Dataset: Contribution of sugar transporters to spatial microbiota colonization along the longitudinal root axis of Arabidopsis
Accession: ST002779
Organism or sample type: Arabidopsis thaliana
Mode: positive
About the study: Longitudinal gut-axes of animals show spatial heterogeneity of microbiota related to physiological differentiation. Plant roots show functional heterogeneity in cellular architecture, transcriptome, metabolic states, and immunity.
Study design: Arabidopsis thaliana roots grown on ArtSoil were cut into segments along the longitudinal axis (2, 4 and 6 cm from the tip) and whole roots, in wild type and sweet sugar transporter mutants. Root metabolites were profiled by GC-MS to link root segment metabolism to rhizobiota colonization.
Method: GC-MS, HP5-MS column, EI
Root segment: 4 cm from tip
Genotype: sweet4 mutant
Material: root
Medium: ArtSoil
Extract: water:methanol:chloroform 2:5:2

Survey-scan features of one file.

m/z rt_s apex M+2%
201.2 602 2.7e4 5
145.1 602 1.2e4 -
160.1 613 2.4e4 6
218.1 624 2.6e4 10
243.1 628 3.0e4 11
350.1 638 4.7e4 20
73.0 638 3.3e4 -
155.1 647 2.3e4 7
281.0 653 5.5e4 18
341.0 653 1.2e4 23
327.0 654 2.0e4 24
415.0 654 1.8e4 -
503.2 654 1.2e4 -
147.1 656 3.3e5 10
73.1 656 2.8e5 -
233.1 656 1.4e5 10
245.1 656 7.7e4 11
189.1 656 6.1e4 -
190.1 656 5.1e4 -
133.0 656 4.3e4 -
191.1 656 3.8e4 9
175.0 656 3.2e4 19
335.1 656 3.1e4 16
101.0 656 2.6e4 -
265.1 656 2.4e4 13
217.1 656 2.2e4 13
117.0 656 1.9e4 21
171.0 656 1.7e4 20
263.1 656 1.7e4 -
131.0 656 1.7e4 -
307.1 656 2.5e4 14
116.0 662 1.9e4 -
73.1 662 4.7e4 -
117.0 662 3.1e4 8
155.1 667 7.8e4 5
83.1 667 7.5e4 4
75.0 667 5.7e4 -
139.1 667 2.9e4 27
125.1 667 1.9e4 -
159.1 667 1.4e5 6
73.1 667 8.6e4 -
97.1 667 7.1e4 7
216.1 667 5.6e4 7
245.1 667 4.7e4 8
143.0 667 4.4e4 25
215.1 667 4.3e4 -
69.1 667 3.5e4 -
117.0 667 2.9e4 11
213.1 667 2.1e4 -
231.1 667 2.0e4 8
111.1 667 1.9e4 -
127.1 667 1.7e4 -
129.0 667 1.6e4 -
229.1 667 1.2e4 -
217.0 674 1.6e4 -
232.1 675 2.2e5 9
218.1 675 4.0e4 10
100.0 675 3.2e4 8
202.0 675 1.8e4 26
188.1 675 1.7e4 -
156.1 676 4.3e5 5
73.1 676 1.2e5 -
258.1 676 5.1e4 10
230.1 676 3.7e4 -
84.1 677 2.9e4 -
174.1 680 8.1e4 8
304.1 680 2.4e4 -
159.1 683 1.9e4 8
173.1 683 5.6e4 7
73.1 683 5.3e4 -
155.1 683 4.0e4 -
97.1 683 3.9e4 20
117.0 683 2.6e4 10
245.1 683 1.9e4 7
229.1 683 1.9e4 -
231.1 683 1.7e4 8
157.0 683 1.6e4 -
83.1 683 1.6e4 -
213.1 683 1.5e4 -
111.1 683 1.3e4 27
263.2 688 2.5e5 6
278.2 688 4.0e4 7
239.0 691 4.5e4 11
342.1 691 2.4e4 16
221.1 697 2.2e4 13
217.1 701 1.9e4 12
383.2 707 2.3e4 11
363.1 707 2.1e4 7
148.1 708 2.1e5 1
133.1 708 1.7e4 -
174.1 708 9.5e4 5
73.1 722 6.6e4 -
342.1 723 1.0e5 15
239.0 723 7.3e4 11
246.1 731 2.4e5 9
73.1 731 7.3e4 -
128.1 731 4.6e4 -
156.1 731 3.7e4 17
230.1 731 2.5e4 13
348.1 731 1.8e4 17
